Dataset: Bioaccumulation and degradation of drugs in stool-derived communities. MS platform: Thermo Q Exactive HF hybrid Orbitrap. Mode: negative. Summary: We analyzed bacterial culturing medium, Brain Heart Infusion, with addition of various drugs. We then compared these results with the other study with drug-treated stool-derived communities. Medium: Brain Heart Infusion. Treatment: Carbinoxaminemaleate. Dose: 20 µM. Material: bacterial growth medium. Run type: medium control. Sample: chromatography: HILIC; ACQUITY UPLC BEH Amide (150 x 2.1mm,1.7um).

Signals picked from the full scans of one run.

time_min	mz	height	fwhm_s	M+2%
0.65	352.009	2.0e5	2	-
0.65	294.914	1.9e5	3	-
0.65	162.048	1.4e5	13	-
0.65	254.103	1.3e5	6	-
0.66	334.162	4.4e5	3	-
0.66	263.850	3.2e5	5	-
0.66	167.931	2.4e5	7	-
0.67	131.034	1.1e6	3	-
0.67	145.050	8.6e5	3	-
0.67	366.152	3.4e5	6	-
0.67	129.975	1.6e5	5	-
0.67	173.926	1.4e5	4	-
0.67	195.935	5.3e5	5	-
0.67	170.884	3.1e5	5	-
0.67	257.819	1.7e5	6	-
0.67	112.971	1.3e5	6	-
0.68	290.869	6.5e5	4	-
0.68	224.909	5.2e5	6	-
0.68	320.110	4.1e5	6	-
0.68	122.893	3.1e5	5	-
0.68	103.919	2.8e5	5	-
0.68	245.895	2.4e5	4	-
0.68	204.070	2.3e5	6	-
0.68	141.055	2.2e5	3	-
0.68	191.855	1.8e5	7	-
0.68	265.847	1.4e5	4	-
0.68	308.966	1.4e5	4	-
0.68	334.126	1.3e5	4	-
0.69	195.906	1.6e6	5	-
0.69	239.904	9.8e5	5	-
0.69	114.055	9.8e5	7	-
0.69	168.886	8.2e5	6	-
0.69	207.918	5.9e5	5	-
0.69	102.985	5.8e5	4	-
0.69	264.088	5.0e5	5	-
0.69	195.953	3.1e5	5	-
0.69	186.897	2.8e5	6	-
0.69	121.076	2.5e5	3	-
0.69	213.916	2.4e5	4	-
0.69	292.896	2.2e5	4	-
0.69	184.007	2.0e5	8	-
0.69	60.474	1.5e5	4	-
0.69	60.475	1.4e5	5	-
0.69	368.146	1.4e5	6	-
0.70	124.040	1.2e6	6	-
0.70	149.027	8.9e5	7	-
0.70	388.136	2.5e5	5	-
0.70	240.902	2.5e5	4	-
0.70	255.822	2.0e5	6	-
0.70	404.105	1.9e5	7	-
0.70	141.867	1.8e5	7	-
0.70	163.928	1.6e5	5	-
0.70	239.067	1.1e6	2	-
0.70	248.922	8.5e5	6	-
0.70	212.884	4.8e5	6	-
0.70	272.093	2.9e5	8	-
0.70	349.115	2.6e5	5	-
0.70	351.918	1.8e5	4	-
0.70	149.912	1.5e5	4	-
0.70	253.047	1.5e5	4	-
0.71	230.103	1.4e6	6	-
0.71	375.189	7.1e5	6	-
0.71	232.028	3.9e5	6	-
0.71	153.019	3.0e5	4	-
0.71	162.939	2.4e5	5	-
0.71	272.076	1.7e5	4	-
0.71	352.119	1.5e5	6	-
0.71	360.141	1.4e5	4	-
0.72	101.024	1.1e6	2	-
0.72	190.050	6.8e5	4	-
0.72	168.041	5.5e5	3	-
0.72	221.078	4.5e5	3	-
0.72	337.993	4.4e5	4	-
0.72	306.131	4.4e5	6	-
0.72	411.131	3.5e5	6	-
0.72	203.111	2.9e5	7	-
0.72	126.055	2.4e5	5	-
0.72	255.062	2.2e5	4	-
0.72	171.946	2.0e5	3	-
0.72	243.060	2.0e5	3	-
0.72	172.007	1.8e5	8	-
0.72	278.068	1.8e5	5	-
0.72	63.992	1.7e5	5	-
0.72	368.219	1.6e5	9	-
0.72	385.993	1.6e5	5	-
0.72	448.184	1.5e5	5	-
0.72	349.902	1.5e5	3	-
0.72	590.247	1.5e5	5	-
0.72	319.039	1.4e5	12	-
0.72	417.199	1.4e5	6	-
0.72	222.830	1.4e5	5	-
0.72	220.969	1.3e5	6	-
0.72	316.102	1.3e5	8	-
0.72	187.042	1.5e6	2	-
0.72	265.104	1.0e6	4	-
0.72	128.017	8.6e5	4	-
0.72	175.061	6.8e5	7	-
0.72	186.045	3.8e5	2	-
0.72	104.043	3.3e5	5	-
0.72	269.078	2.8e5	5	-
0.72	405.199	2.7e5	3	-
0.72	144.959	2.6e5	3	-
0.72	362.157	2.4e5	3	-
0.72	227.140	2.3e5	11	-
0.72	179.001	2.2e5	7	-
0.72	290.009	2.1e5	3	-
0.72	232.975	2.1e5	2	-
0.72	343.126	2.0e5	3	-
0.72	256.065	1.9e5	6	-
0.72	102.055	1.8e5	3	-
0.72	394.141	1.8e5	3	-
0.72	197.093	1.7e5	6	-
0.72	306.095	1.6e5	5	-
0.72	299.089	1.5e5	3	-
0.72	355.020	1.4e5	12	-
0.73	188.949	1.1e6	3	-
0.73	157.011	5.1e5	3	-
0.73	209.066	4.7e5	3	-
0.73	320.074	3.3e5	4	-
0.73	292.115	3.2e5	3	-
0.74	112.040	2.1e5	5	-
0.74	99.008	1.4e5	10	-
0.74	242.093	1.3e5	6	-
0.74	218.013	1.1e6	3	-
0.74	216.056	5.4e5	3	-
0.74	89.040	4.8e5	3	-
0.74	184.097	4.2e5	3	-
0.74	209.004	2.9e5	16	-
0.74	249.098	1.8e5	3	-
0.74	280.130	1.8e5	5	-
0.74	254.013	1.3e5	4	-
0.74	199.108	1.3e5	7	-
0.75	250.072	8.5e5	5	-
0.75	130.058	7.0e5	5	-
0.75	125.035	6.1e5	4	-
0.75	175.097	4.7e5	3	-
0.75	155.011	4.0e5	4	-
0.75	268.060	3.6e5	3	-
0.75	286.120	2.9e5	6	-
0.75	190.017	2.8e5	6	-
0.75	332.125	2.7e5	5	-
0.75	277.184	2.3e5	6	-
0.75	170.045	2.1e5	5	-
0.75	385.188	1.7e5	5	-
0.75	289.121	1.6e5	5	-
0.75	343.924	1.6e5	4	-
0.75	274.986	1.4e5	4	-
0.75	221.012	1.4e5	5	-
0.76	527.252	4.6e5	5	-
0.76	290.034	4.3e5	5	-
0.76	243.099	4.0e5	8	-
0.76	152.035	3.2e5	6	-
0.76	147.026	3.1e5	5	-
0.76	289.141	2.9e5	4	-
0.76	342.172	2.9e5	3	-
0.76	269.151	2.5e5	8	-
0.76	129.029	2.0e5	5	-
0.76	291.200	2.0e5	7	-
0.76	91.054	1.9e5	5	-
0.76	129.081	1.9e5	7	-
0.76	83.013	1.6e5	3	-
0.77	119.034	1.4e6	4	-
0.77	94.994	1.2e6	7	-
0.77	246.067	5.8e5	3	-
0.77	245.093	4.9e5	4	-
0.77	303.125	4.0e5	3	-
0.77	183.069	3.9e5	6	-
0.77	138.055	3.7e5	11	-
0.77	159.007	2.5e5	8	-
0.77	386.198	2.1e5	3	-
0.77	317.078	1.6e5	3	-
0.77	145.031	1.6e5	4	-
0.77	305.216	1.3e5	12	-
0.77	250.109	9.0e5	4	-
0.77	183.034	7.6e5	3	-
0.77	216.930	3.2e5	3	-
0.77	209.093	1.4e5	3	-
0.77	73.029	1.3e5	3	-
0.78	253.002	1.4e6	3	-
0.78	87.044	1.1e6	2	-
0.78	411.103	4.2e5	3	-
0.79	303.084	3.0e5	4	-
0.79	173.056	2.1e5	3	-
0.79	165.019	2.0e5	7	-
0.79	297.146	1.5e5	10	-
0.79	439.257	1.3e5	9	-
0.79	389.154	7.8e5	4	-
0.79	251.070	5.9e5	6	-
0.79	283.007	3.6e5	4	-
0.79	358.167	3.3e5	2	-
0.79	317.125	2.9e5	4	-
0.79	441.168	2.7e5	4	-
0.79	240.088	2.4e5	4	-
0.79	195.077	2.4e5	4	-
0.79	214.072	2.2e5	5	-
0.79	221.056	1.8e5	5	-
0.79	285.182	1.7e5	5	-
0.79	274.093	1.7e5	16	-
0.79	345.135	1.7e5	3	-
0.79	80.964	1.4e5	3	-
0.79	241.041	1.3e5	5	-
0.80	376.157	9.6e5	3	-
0.80	219.059	6.2e5	4	-
0.80	153.041	6.1e5	4	-
0.80	201.088	5.9e5	5	-
0.80	324.010	4.2e5	3	-
0.80	420.182	3.8e5	3	-
0.80	467.097	3.5e5	2	-
0.80	496.283	3.0e5	4	-
0.80	237.041	3.0e5	5	-
0.80	246.078	2.7e5	7	-
0.80	154.050	2.2e5	6	-
0.80	132.867	2.2e5	9	-
0.80	220.062	1.8e5	4	-
0.80	372.183	1.8e5	4	-
0.80	311.125	1.7e5	5	-
0.80	222.937	1.5e5	3	-
0.80	249.019	1.3e5	3	-
0.81	180.066	1.2e6	18	-
0.81	309.102	1.1e6	4	-
0.81	329.013	7.5e5	5	18
0.81	255.135	5.7e5	5	-
0.81	232.119	5.3e5	3	-
0.81	362.141	4.5e5	3	-
0.81	328.157	4.2e5	4	-
0.81	197.056	4.1e5	2	-
0.81	189.040	4.0e5	5	-
0.81	208.061	3.9e5	6	-
0.81	156.030	3.8e5	2	-
0.81	357.167	3.6e5	6	-
0.81	184.080	3.4e5	5	-
0.81	325.141	3.4e5	7	-
0.81	233.012	2.9e5	5	-
0.81	157.050	2.7e5	2	-
0.81	196.097	2.5e5	4	-
0.81	226.018	2.3e5	11	-
0.81	187.061	2.2e5	4	-
0.81	293.055	2.1e5	4	-
0.81	157.014	2.0e5	4	-
0.81	229.083	1.9e5	9	-
0.81	281.115	1.6e5	8	-
0.81	299.016	1.6e5	12	-
0.81	281.025	1.3e5	12	-
0.81	84.950	1.3e6	7	-
0.81	374.144	9.4e5	3	-
0.81	151.006	8.6e5	5	-
0.81	211.008	4.0e5	15	-
0.81	366.166	4.0e5	3	-
0.81	297.075	3.9e5	4	-
0.81	248.060	3.7e5	5	-
0.81	171.029	3.2e5	5	-
0.81	257.078	3.2e5	5	-
0.81	266.115	2.8e5	3	-
0.81	509.209	2.7e5	3	-
0.81	169.017	2.3e5	4	-
0.81	232.932	2.2e5	7	-
0.81	94.029	1.9e5	3	-
0.81	413.209	1.9e5	4	-
0.81	260.078	1.8e5	7	-
0.81	228.088	1.7e5	10	-
0.81	354.082	1.7e5	6	-
0.81	152.071	1.5e5	8	-
0.81	207.008	1.3e5	19	-
0.81	235.003	1.3e5	10	-
0.82	216.087	1.4e6	8	-
0.82	301.141	1.2e6	5	-
0.82	480.172	1.0e6	3	-
0.82	243.135	8.8e5	4	-
0.82	331.156	7.4e5	3	-
0.82	295.110	6.4e5	3	-
0.82	187.941	4.2e5	8	-
0.82	227.089	3.4e5	4	-
0.82	370.016	2.5e5	5	-
0.82	394.198	2.2e5	4	-
0.82	427.225	1.8e5	2	-
0.82	390.158	1.8e5	3	-
0.82	179.034	1.8e5	4	-
0.82	316.119	1.7e5	4	-
0.82	179.119	1.5e5	2	-
0.82	285.146	1.4e5	11	-
0.82	253.050	1.4e5	4	-
0.82	182.388	1.4e5	5	-
0.82	185.045	1.3e5	8	-
0.82	282.019	1.3e5	3	-
0.82	154.998	1.3e5	4	-
0.83	112.016	5.7e5	4	-
0.83	425.209	5.4e5	4	-
0.83	194.045	5.1e5	4	-
0.83	148.043	3.3e5	9	-
0.83	410.209	3.1e5	3	-
0.83	247.109	2.7e5	4	-
0.83	179.038	2.1e5	5	-
0.83	444.156	2.0e5	2	-
0.83	218.997	1.9e5	5	-
0.83	212.056	1.9e5	11	-
0.83	230.067	1.7e5	3	-
0.83	72.774	1.6e5	4	-
0.83	72.775	1.5e5	3	-
0.83	183.780	1.4e5	5	-
0.83	342.204	1.2e6	5	-
0.83	231.077	9.4e5	5	-
0.83	283.130	7.5e5	10	-
0.83	256.950	4.3e5	3	-
0.83	246.991	3.8e5	3	-
0.83	303.099	3.1e5	5	-
0.83	424.225	2.8e5	3	-
0.83	102.019	2.8e5	6	-
0.83	467.081	2.2e5	2	-
0.83	315.922	2.1e5	3	-
0.83	290.107	1.8e5	5	-
0.83	154.087	1.8e5	4	-
0.83	304.048	1.8e5	6	-
0.83	446.292	1.5e5	3	-
0.83	286.177	1.4e5	6	-
0.83	333.018	1.4e5	18	-
0.83	323.014	1.4e5	18	-
0.83	272.114	1.3e5	7	-
0.83	487.144	1.3e5	3	-
0.83	179.007	1.3e5	3	-
0.84	254.067	7.2e5	3	-
0.84	425.173	5.3e5	3	-
0.84	173.062	4.5e5	6	-
0.84	276.113	4.1e5	10	-
0.84	200.056	3.8e5	3	-
0.84	149.024	2.4e5	5	-
0.84	239.997	1.9e5	6	-
0.84	119.036	1.7e5	3	-
0.84	173.926	1.7e5	5	-
0.84	253.119	1.6e5	11	-
0.84	303.131	1.5e5	5	-
0.84	297.109	1.5e5	5	-
0.84	417.200	1.4e5	6	-
0.85	229.119	1.2e6	9	-
0.85	257.067	4.5e5	7	-
0.85	304.079	3.5e5	6	-
0.85	215.067	2.9e5	3	-
0.85	237.088	2.5e5	3	-
0.85	335.126	1.8e5	7	-
0.85	432.145	1.6e5	3	-
0.85	194.988	1.6e5	32	-
0.85	321.110	1.5e5	8	-
0.85	273.146	1.3e5	4	-
0.86	134.046	9.8e5	6	-
0.86	111.040	6.2e5	2	-
0.86	288.109	4.4e5	5	-
0.86	217.065	2.8e5	5	-
0.86	334.056	2.7e5	5	-
0.86	199.072	2.3e5	7	-
0.86	168.066	2.2e5	7	-
0.86	105.017	1.5e5	3	-
0.86	391.023	1.4e5	3	-
0.86	325.119	1.2e6	6	-
0.86	332.059	8.0e5	5	-
0.86	114.019	7.8e5	4	-
0.86	253.083	5.8e5	3	-
0.86	389.052	4.9e5	7	-
0.86	129.019	4.5e5	4	-
0.86	262.097	4.4e5	5	-
0.86	182.028	3.5e5	9	-
0.86	75.008	2.6e5	9	-
0.86	135.010	2.4e5	5	-
0.86	274.130	1.8e5	7	-
0.86	601.159	1.8e5	4	-
0.86	432.181	1.5e5	4	-
0.86	139.051	1.4e5	5	-
0.87	277.060	9.0e5	6	33
0.87	272.125	9.0e5	4	-
0.87	182.045	6.1e5	9	-
0.87	194.996	6.1e5	6	-
0.87	296.082	4.2e5	4	-
0.87	243.081	4.0e5	3	-
0.87	567.246	2.8e5	3	-
0.87	298.177	2.4e5	8	-
0.87	143.046	2.2e5	6	-
0.87	79.956	1.8e5	8	-
0.87	319.113	1.8e5	5	-
0.87	85.029	1.6e5	5	-
0.88	538.209	6.7e5	3	-
0.88	143.034	6.0e5	5	-
0.88	325.044	2.2e5	5	-
0.88	308.081	1.6e5	5	-
0.88	438.165	1.4e5	3	-
0.88	169.061	9.1e5	5	-
0.88	99.044	1.6e5	4	-
0.88	160.935	1.3e5	3	-
0.89	468.247	1.3e6	4	-
0.89	272.104	1.1e6	5	-
0.89	318.110	8.6e5	5	-
0.89	341.044	8.4e5	4	-
0.89	277.096	4.3e5	5	-
0.89	355.076	4.3e5	3	-
0.89	301.083	3.9e5	4	-
0.89	80.964	3.0e5	5	-
0.89	127.039	2.8e5	5	-
0.89	506.233	2.5e5	4	-
0.89	242.093	1.7e5	5	-
0.89	279.093	1.5e5	3	-
0.89	156.996	1.5e5	6	-
0.89	140.985	1.4e5	4	-
0.89	386.194	1.4e5	5	-
